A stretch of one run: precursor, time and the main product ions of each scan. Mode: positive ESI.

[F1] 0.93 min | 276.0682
peak,mz,RA
1,276.0646,100
2,132.0462,15
3,235.0271,13
4,128.0818,13
5,234.9583,10
6,191.0396,10
7,116.0695,9
8,127.0286,9
9,149.0075,9
10,259.0489,9
11,201.0690,8
12,158.0585,8
13,258.0593,8
14,258.0926,8
15,157.0533,8
16,208.0132,8
17,228.0475,8
18,216.1202,7
19,268.1335,7
20,274.1219,7
21,184.0798,6
22,231.9323,6

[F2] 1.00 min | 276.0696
peak,mz,RA
1,276.0697,100
2,149.0020,15
3,176.9897,14
4,239.0956,14
5,120.9392,12
6,157.0913,12
7,100.0773,11
8,191.0030,11
9,223.1149,11
10,179.9604,10
11,177.0607,10
12,114.9456,9
13,155.1410,9
14,121.0240,9
15,163.0717,9
16,155.9996,9
17,211.0743,8
18,254.0607,8
19,173.0748,8
20,213.0121,8
21,247.1007,8
22,257.0270,8

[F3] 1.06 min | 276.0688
peak,mz,RA
1,276.0698,100
2,149.0020,7
3,259.1115,6
4,254.0278,6
5,213.0164,5
6,246.1139,5
7,121.0041,5
8,186.0636,4
9,100.0730,4
10,118.0863,4
11,188.0670,4
12,247.0117,4
13,270.9427,4
14,98.0979,4
15,261.1202,4
16,86.0941,4
17,97.9883,4
18,216.9913,4
19,257.0906,4
20,258.9046,4
21,137.0041,4
22,258.0581,4

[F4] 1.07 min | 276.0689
peak,mz,RA
1,276.0680,100
2,188.0702,8
3,274.1540,6
4,252.0425,6
5,271.0585,6
6,174.0589,5
7,258.0596,5
8,251.9861,5
9,269.0999,4
10,235.0323,4
11,247.1508,4
12,250.1885,4
13,259.0555,4
14,112.9900,4
15,252.9090,4
16,169.0131,4
17,221.0999,4
18,119.0533,4
19,198.1084,4
20,259.1182,4
21,82.0645,3
22,121.0252,3

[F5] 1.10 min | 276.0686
peak,mz,RA
1,276.0671,100
2,149.0020,33
3,84.0786,18
4,150.0477,18
5,188.0113,17
6,115.0507,16
7,178.0799,15
8,229.1236,15
9,274.1179,13
10,173.0483,13
11,176.0221,13
12,122.0217,12
13,141.9554,12
14,96.0737,11
15,206.0759,11
16,95.0832,10
17,180.0791,10
18,230.1283,10
19,258.0630,10
20,78.9661,9
21,101.0562,9
22,217.0117,9

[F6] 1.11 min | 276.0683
peak,mz,RA
1,276.0652,100
2,149.0054,12
3,258.0548,10
4,188.0706,6
5,186.0687,6
6,188.0123,5
7,219.1320,5
8,216.0724,5
9,221.0314,4
10,253.0947,4
11,148.0359,4
12,252.9960,4
13,166.0748,4
14,239.0452,4
15,173.0727,4
16,144.0799,4
17,159.0933,4
18,239.0826,4
19,264.0853,4
20,128.0586,3
21,143.0827,3
22,156.0504,3

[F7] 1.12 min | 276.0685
peak,mz,RA
1,276.0690,100
2,270.0583,11
3,149.0042,11
4,216.0727,9
5,190.0619,8
6,238.0042,8
7,273.0293,8
8,257.0974,7
9,213.1079,7
10,98.9885,7
11,128.0722,7
12,176.0685,7
13,191.0437,7
14,228.0480,7
15,132.0809,6
16,163.0712,6
17,216.0075,6
18,247.0122,6
19,171.0596,6
20,96.0839,6
21,139.1004,5
22,165.0727,5

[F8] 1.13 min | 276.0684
peak,mz,RA
1,276.0699,100
2,149.0084,12
3,258.0586,10
4,192.0390,7
5,254.0330,6
6,163.0210,6
7,188.0149,6
8,220.9745,5
9,216.9786,5
10,217.0965,5
11,217.0713,5
12,245.1007,5
13,236.1151,5
14,193.9731,5
15,157.0777,4
16,213.1292,4
17,156.0448,4
18,156.1934,4
19,142.0642,4
20,252.9940,4
21,253.9702,4
22,127.0478,4

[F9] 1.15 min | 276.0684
peak,mz,RA
1,276.0667,100
2,149.0067,21
3,251.9886,18
4,232.0787,15
5,143.0680,13
6,179.1238,12
7,200.0326,11
8,171.0883,11
9,261.1107,10
10,164.0957,9
11,216.9722,9
12,140.9768,9
13,151.0014,9
14,183.0889,9
15,126.0906,9
16,143.0351,9
17,258.0591,8
18,191.0757,8
19,222.0808,8
20,187.1128,8
21,193.0311,8
22,209.9610,8

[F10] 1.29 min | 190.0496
peak,mz,RA
1,190.0466,100
2,162.0554,75
3,144.0423,29
4,116.0508,11
5,107.0477,9
6,151.0343,9
7,166.0491,8
8,97.1029,8
9,167.9696,8
10,117.0523,6

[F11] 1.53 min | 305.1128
peak,mz,RA
1,217.1303,100
2,172.0746,94
3,305.1154,56
4,200.1081,46
5,270.0785,44
6,261.1294,26
7,271.0830,23
8,243.1185,21
9,170.0564,20
10,218.1368,20
11,252.0637,19
12,287.1057,18
13,226.0828,14
14,165.9617,13
15,184.0732,12
16,129.0364,12
17,198.0532,12
18,159.0793,12
19,201.0950,11
20,171.0400,11
21,173.0789,11
22,262.1330,11

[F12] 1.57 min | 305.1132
peak,mz,RA
1,217.1326,100
2,305.1141,77
3,200.1079,51
4,261.1255,42
5,172.0753,35
6,270.0775,29
7,226.0866,28
8,269.0946,27
9,244.0595,18
10,271.0800,17
11,201.1092,15
12,173.0818,12
13,218.1297,12
14,170.0602,11
15,81.0722,9
16,211.0630,8
17,198.0564,8
18,272.0828,8
19,287.0964,7
20,166.0854,6
21,216.1258,6
22,167.0780,6

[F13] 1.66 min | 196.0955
peak,mz,RA
1,196.0957,100
2,181.0874,13
3,140.9509,11
4,119.0843,10
5,180.0657,9
6,122.9774,9
7,136.0543,8
8,193.1276,8
9,155.9745,7
10,168.1345,7
11,123.0850,6
12,135.0545,6
13,154.0900,6
14,89.9608,6

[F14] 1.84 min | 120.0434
peak,mz,RA
1,120.0421,100
2,99.5262,13
3,116.5190,12
4,92.0501,7
5,113.9690,5

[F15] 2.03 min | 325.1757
peak,mz,RA
1,325.1797,100
2,189.1086,26
3,185.1463,22
4,119.9820,15
5,318.1059,14
6,323.1248,14
7,131.0081,14
8,308.0378,13
9,133.0593,12
10,289.1145,12
11,304.1520,11
12,218.0390,11
13,176.0231,10
14,233.0962,10
15,146.0958,9
16,207.0986,9
17,225.1140,9
18,186.9949,8
19,189.1622,8
20,164.1567,6
21,140.9903,6
22,323.0877,6

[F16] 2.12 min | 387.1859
peak,mz,RA
1,387.1904,100
2,339.1618,19
3,297.1491,14
4,268.8864,13
5,86.0981,13
6,203.1135,12
7,197.1008,11
8,317.0179,10
9,101.0583,10
10,158.1014,10
11,213.1267,10
12,133.0840,9
13,164.0992,9
14,180.0720,9
15,183.0809,9
16,204.0468,9
17,220.0852,9
18,211.1279,9
19,120.0731,8
20,215.1044,8
21,111.0576,8
22,312.0755,8

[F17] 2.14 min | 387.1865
peak,mz,RA
1,387.1873,100
2,297.1507,24
3,179.0824,14
4,151.0478,11
5,200.1085,9
6,279.1474,9
7,232.1178,8
8,244.0999,8
9,233.1513,8
10,289.1280,8
11,385.3528,8
12,307.1971,7
13,151.0907,7
14,164.0143,7
15,198.9831,7
16,259.1224,7
17,284.1122,7
18,192.0342,7
19,131.0879,6
20,144.0639,6
21,243.1230,6
22,309.0414,6

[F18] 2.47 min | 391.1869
peak,mz,RA
1,391.1879,100
2,273.1170,25
3,162.0649,22
4,173.0746,21
5,84.0801,20
6,86.0965,19
7,276.1258,17
8,171.0957,16
9,194.0875,14
10,375.1402,14
11,117.0536,13
12,369.1751,13
13,388.7016,13
14,389.1690,13
15,123.0490,12
16,194.1042,12
17,298.1114,11
18,187.0843,11
19,245.1223,11
20,237.0061,11
21,323.1429,11
22,181.0476,10

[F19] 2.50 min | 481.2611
peak,mz,RA
1,481.2635,100
2,423.2298,22
3,467.2081,13
4,183.0881,11
5,120.0841,9
6,133.0767,9
7,236.1296,9
8,224.1048,8
9,441.3350,8
10,193.1059,7
11,223.0810,7
12,288.0594,7
13,291.1685,7
14,309.0775,7
15,254.1109,7
16,256.1250,7
17,307.1105,7
18,287.0638,7
19,339.1498,7
20,187.1045,7
21,81.0378,6
22,303.6805,6

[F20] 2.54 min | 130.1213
peak,mz,RA
1,130.1223,100
2,130.0074,8
3,130.0947,5

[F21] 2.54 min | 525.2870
peak,mz,RA
1,525.2897,100
2,523.2277,18
3,281.1377,9
4,195.1131,9
5,233.1158,8
6,364.1879,8
7,486.1597,7
8,207.1055,7
9,130.0629,7
10,226.0782,6
11,402.2116,6
12,143.1293,6
13,224.0719,6
14,229.1451,6
15,280.0866,6
16,308.0863,6
17,436.6923,6
18,522.2684,6
19,128.0608,6
20,431.1807,6
21,478.2264,5
22,492.7592,5

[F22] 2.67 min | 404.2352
peak,mz,RA
1,87.0426,100
2,89.0570,89
3,144.0780,89
4,402.1997,77
5,122.1010,74
6,100.0502,68
7,402.1635,60
8,133.0839,58
9,188.1132,56
10,235.0440,45
11,283.1314,45
12,228.0887,43
13,121.0254,40
14,151.1159,40
15,215.1175,40
16,285.1897,40
17,336.1490,40
18,80.0483,39
19,84.0808,39
20,371.2068,39
21,283.1726,38
22,328.0952,38

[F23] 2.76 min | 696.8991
peak,mz,RA
1,133.0853,100
2,89.0578,92
3,177.1132,48
4,305.1588,38
5,481.2514,34
6,525.2899,25
7,87.0422,24
8,243.1209,22
9,251.0790,22
10,221.1391,20
11,415.2609,20
12,131.0690,20
13,569.3201,19
14,110.0732,18
15,693.3766,16
16,371.2297,16
17,206.0851,16
18,564.3042,15
19,155.0725,14
20,630.3395,14
21,164.0739,14
22,175.0937,13

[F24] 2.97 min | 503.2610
peak,mz,RA
1,503.2594,100
2,114.0519,17
3,501.2861,8
4,483.1803,7
5,371.1825,5
6,484.2947,5
7,494.2217,5
8,500.1801,5
9,327.1414,4
10,367.0912,4
11,457.3239,4
12,501.0414,4
13,501.2188,4
14,253.1959,4
15,145.0179,4
16,291.0518,4
17,81.0643,4
18,95.1034,4
19,150.1095,4
20,428.3267,4
21,429.2946,4
22,86.0964,3

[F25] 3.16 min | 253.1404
peak,mz,RA
1,253.1399,100
2,229.0439,19
3,209.1374,15
4,170.0874,13
5,179.0664,12
6,240.1192,12
7,174.0524,11
8,250.0803,11
9,189.1654,11
10,218.1976,11
11,109.0587,10
12,181.0754,10
13,214.0665,10
14,184.0711,10
15,238.1070,10
16,227.0809,9
17,136.9205,9
18,193.0307,9
19,211.7667,9
20,139.0733,8
21,206.0935,8
22,210.9611,7

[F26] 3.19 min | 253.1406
peak,mz,RA
1,253.1440,100
2,244.9366,8
3,192.9740,7
4,238.1754,7
5,194.1007,6
6,180.1798,5
7,234.1467,5
8,181.0957,5
9,161.1195,4
10,135.0635,4
11,183.1094,4
12,228.1305,4
13,214.0288,4
14,193.1040,3
15,224.7770,3

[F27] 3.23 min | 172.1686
peak,mz,RA
1,172.1713,100
2,102.0918,15
3,131.0872,7
4,167.9737,7
5,167.9425,6

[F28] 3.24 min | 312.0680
peak,mz,RA
1,312.0689,100
2,294.0582,11
3,149.0041,6
4,91.0534,3
5,121.0024,2
6,295.0652,2
7,222.0896,2
8,138.0276,2
9,275.2050,2
10,216.0087,2
11,217.1067,2
12,295.1276,2
13,247.2402,1
14,252.0730,1
15,135.0845,1
16,189.1104,1
17,208.0794,1
18,210.0786,1
19,97.0989,1
20,207.0806,1
21,215.1149,1
22,217.1609,1

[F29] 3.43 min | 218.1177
peak,mz,RA
1,218.1185,100
2,121.0256,11
3,213.0424,7
4,190.0963,7
5,157.0133,6
6,168.9458,6
7,198.0434,6
8,147.0710,5
9,201.1228,5
10,165.0961,5
11,183.1714,5
12,175.0593,4
13,192.9984,4
14,161.0948,4
15,107.0538,3
16,147.9440,2

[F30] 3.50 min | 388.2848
peak,mz,RA
1,371.2595,100
2,325.2528,86
3,388.2845,63
4,372.2607,27
5,353.2467,23
6,147.1173,12
7,326.2602,10
8,145.1026,8
9,370.2712,8
10,354.2542,7
11,211.1476,7
12,335.2430,6
13,185.1303,6
14,171.1148,6
15,184.1225,5
16,119.0828,4
17,355.2594,4
18,134.0995,4
19,200.1523,4
20,159.1174,4
21,307.2456,4
22,199.1477,4

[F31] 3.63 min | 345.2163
peak,mz,RA
1,345.2171,100
2,285.1938,34
3,184.0733,27
4,286.2033,19
5,216.0679,14
6,147.0563,14
7,158.0600,13
8,187.0883,12
9,83.0784,11
10,172.0381,11
11,185.0733,11
12,199.0851,11
13,328.1755,11
14,158.0112,10
15,194.9929,9
16,206.0666,9
17,170.0937,9
18,156.0816,9
19,265.1447,9
20,328.2025,9
21,327.2006,9
22,190.0032,8

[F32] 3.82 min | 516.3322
peak,mz,RA
1,516.3314,100
2,199.1476,14
3,498.3150,14
4,499.3254,13
5,144.0763,11
6,442.7867,11
7,176.1398,11
8,399.1764,11
9,185.1371,11
10,243.1398,11
11,149.0917,9
12,81.0676,9
13,234.1064,9
14,243.1782,9
15,245.1870,9
16,83.0734,9
17,314.1368,9
18,436.7424,9
19,153.0922,9
20,200.0826,9
21,267.1764,9
22,438.3006,9

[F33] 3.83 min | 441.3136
peak,mz,RA
1,441.3163,100
2,423.2975,21
3,325.2255,10
4,95.0831,6
5,424.3117,5
6,121.0986,4
7,301.0952,4
8,123.1120,4
9,184.1213,4
10,377.3013,4
11,201.1250,4
12,306.1756,4
13,285.2225,3
14,93.0678,3
15,164.1292,3
16,164.9135,3
17,183.1175,3
18,253.1950,3
19,339.2209,3
20,214.1517,3
21,288.2271,3
22,425.2529,3

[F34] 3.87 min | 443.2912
peak,mz,RA
1,443.2872,100
2,441.3085,13
3,105.0828,6
4,242.0369,6
5,175.1253,6
6,181.1093,6
7,424.3052,5
8,409.2697,5
9,265.1336,5
10,152.0659,5
11,95.0416,5
12,162.1099,5
13,97.0671,4
14,235.1034,4
15,357.2759,4
16,403.2518,4
17,287.2103,4
18,390.2914,4
19,229.1372,4
20,246.1873,4
21,277.1852,4
22,423.3080,4

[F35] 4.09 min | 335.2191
peak,mz,RA
1,335.2212,100
2,217.8717,7
3,93.0687,6
4,123.0797,6
5,278.2211,6
6,300.1529,6
7,315.2276,6
8,268.1108,6
9,275.1421,6
10,154.9851,5
11,293.1600,5
12,152.0777,4
13,261.0326,4
14,197.1319,4
15,290.9396,4
16,316.2051,4
17,318.1420,4
18,300.0035,4
19,319.1062,3

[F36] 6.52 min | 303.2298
peak,mz,RA
1,303.2267,100
2,284.3010,8
3,235.0848,6
4,243.2290,5
5,259.1516,5
6,228.1861,5
7,197.0892,5
8,215.1842,5
9,111.0764,4
10,169.0784,4
11,288.2402,4
12,223.1324,4
13,301.2392,4
14,263.2376,3
15,207.0213,3
16,163.1478,3

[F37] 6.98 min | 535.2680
peak,mz,RA
1,535.2672,100
2,419.2197,21
3,447.2202,19
4,434.2493,17
5,403.1947,13
6,435.2538,12
7,406.2107,11
8,405.2157,10
9,507.2740,10
10,433.2385,9
11,420.2332,8
12,508.2766,8
13,448.2242,6
14,463.2902,6
15,392.1796,6
16,375.1537,6
17,389.1755,6
18,449.2196,5
19,404.1963,5
20,418.2188,5
21,461.2303,5
22,391.1889,5

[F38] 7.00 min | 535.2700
peak,mz,RA
1,535.2722,100
2,447.2203,31
3,419.2224,27
4,507.2778,17
5,405.2032,15
6,433.1991,14
7,433.2351,13
8,432.2046,12
9,448.2263,11
10,391.1956,10
11,406.2157,10
12,390.1795,9
13,404.2029,9
14,491.2036,8
15,420.1880,8
16,435.2462,8
17,462.2377,8
18,419.1838,7
19,492.2551,7
20,434.2454,7
21,387.1551,7
22,418.2285,7

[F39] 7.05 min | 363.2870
peak,mz,RA
1,363.2867,100
2,264.2931,2
3,151.1438,2
4,200.9776,2
5,357.2188,2
6,80.9433,2
7,95.0852,2
8,229.1127,2
9,266.0262,2
10,319.1263,2
11,218.0773,2
12,339.2213,2
13,333.1060,2
14,83.0857,2
15,325.2879,2
16,257.1376,1
17,361.2350,1
18,214.0520,1
19,346.3145,1
20,361.1120,1
21,231.2106,1
22,247.0996,1

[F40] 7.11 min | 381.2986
peak,mz,RA
1,381.2975,100
2,339.1780,16
3,357.1894,14
4,341.1758,12
5,340.1866,6
6,203.0172,4
7,358.1962,4
8,189.0053,3
9,379.1698,3
10,209.0830,3
11,191.0010,3
12,337.1624,3
13,339.2323,3
14,342.1876,3
15,359.1925,3
16,343.1815,2
17,223.0928,2
18,199.0210,2
19,213.0375,2
20,255.0834,2
21,217.0361,2
22,180.0368,2

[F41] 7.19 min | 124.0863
peak,mz,RA
1,124.0854,100
2,97.0072,12

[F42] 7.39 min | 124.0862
peak,mz,RA
1,124.0852,100
2,115.9625,5

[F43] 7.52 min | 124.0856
peak,mz,RA
1,124.0845,100
2,112.0420,11
3,115.9631,9
4,107.0615,7

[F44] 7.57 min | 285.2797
peak,mz,RA
1,285.2806,100
2,103.0731,11
3,135.1250,9
4,89.0597,8
5,163.1502,7
6,85.0986,7
7,113.0635,7
8,97.0988,6
9,111.1160,6
10,205.1616,6
11,173.1507,6
12,261.8991,6
13,167.1464,5
14,195.1744,5
15,279.9091,5
16,210.2169,5
17,83.0896,5
18,229.2042,5
19,233.2069,5
20,101.0534,4
21,243.2385,4
22,250.8948,4

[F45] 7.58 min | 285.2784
peak,mz,RA
1,285.2797,100
2,265.2592,10
3,83.0853,9
4,187.1712,8
5,215.2027,7
6,85.0996,7
7,177.1722,5
8,267.2690,5
9,210.1120,4
10,250.2274,4
11,209.1198,4
12,103.0731,4
13,163.1443,4
14,117.0873,3
15,184.8928,3
16,243.2289,3
17,268.1336,3
18,121.0873,3
19,147.0931,3
20,174.1299,3
21,191.1490,3
22,256.8800,3

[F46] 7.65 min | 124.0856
peak,mz,RA
1,124.0862,100
2,106.0142,10
3,79.0476,5
4,84.0448,5

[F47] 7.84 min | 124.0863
peak,mz,RA
1,124.0875,100
2,123.0902,17

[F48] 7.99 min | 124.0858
peak,mz,RA
1,124.0871,100
2,106.0116,9
3,82.0582,6

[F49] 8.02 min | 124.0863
peak,mz,RA
1,124.0839,100
2,83.0599,6

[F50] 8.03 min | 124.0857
peak,mz,RA
1,124.0869,100
2,107.0586,9
3,84.0360,5

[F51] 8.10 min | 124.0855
peak,mz,RA
1,124.0868,100
2,124.0370,14
3,123.0900,8

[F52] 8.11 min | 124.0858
peak,mz,RA
1,124.0867,100
2,83.0580,12
3,106.0700,4

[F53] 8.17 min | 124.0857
peak,mz,RA
1,124.0870,100
2,107.0591,6
3,83.0592,5
4,97.0772,3

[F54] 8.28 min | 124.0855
peak,mz,RA
1,124.0861,100
2,82.0616,12
3,83.0569,7
4,84.0570,4
5,74.9314,3

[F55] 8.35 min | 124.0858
peak,mz,RA
1,124.0851,100
2,82.0276,3
3,84.0419,3
4,97.0076,3

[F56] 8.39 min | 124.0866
peak,mz,RA
1,124.0864,100
2,107.0546,6

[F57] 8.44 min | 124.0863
peak,mz,RA
1,124.0857,100
2,124.0371,3
3,123.0911,2

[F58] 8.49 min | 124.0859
peak,mz,RA
1,124.0859,100
2,83.0551,6

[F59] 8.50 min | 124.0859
peak,mz,RA
1,124.0861,100
2,123.0909,17
3,123.9764,7

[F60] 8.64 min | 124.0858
peak,mz,RA
1,124.0851,100
2,83.0589,8
3,100.9428,3

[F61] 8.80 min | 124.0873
peak,mz,RA
1,124.0873,100
2,84.0631,5

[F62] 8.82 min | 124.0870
peak,mz,RA
1,124.0875,100
2,84.0409,5

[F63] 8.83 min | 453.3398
peak,mz,RA
1,187.0374,100
2,453.3391,90
3,205.0473,7
4,188.0414,6
5,175.1106,5
6,414.2569,5
7,415.3345,5
8,152.9686,4
9,271.2019,4
10,180.1138,3
11,206.8471,3
12,224.1284,3

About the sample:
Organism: Homo sapiens
Instrument: maXis
Study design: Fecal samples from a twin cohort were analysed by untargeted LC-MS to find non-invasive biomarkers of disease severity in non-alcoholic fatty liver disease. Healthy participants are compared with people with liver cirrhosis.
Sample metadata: clinical group: healthy; material: feces; extract: methanol-water (1:1); method: reverse phase C18, ESI positive, maXis II
Project: twin study
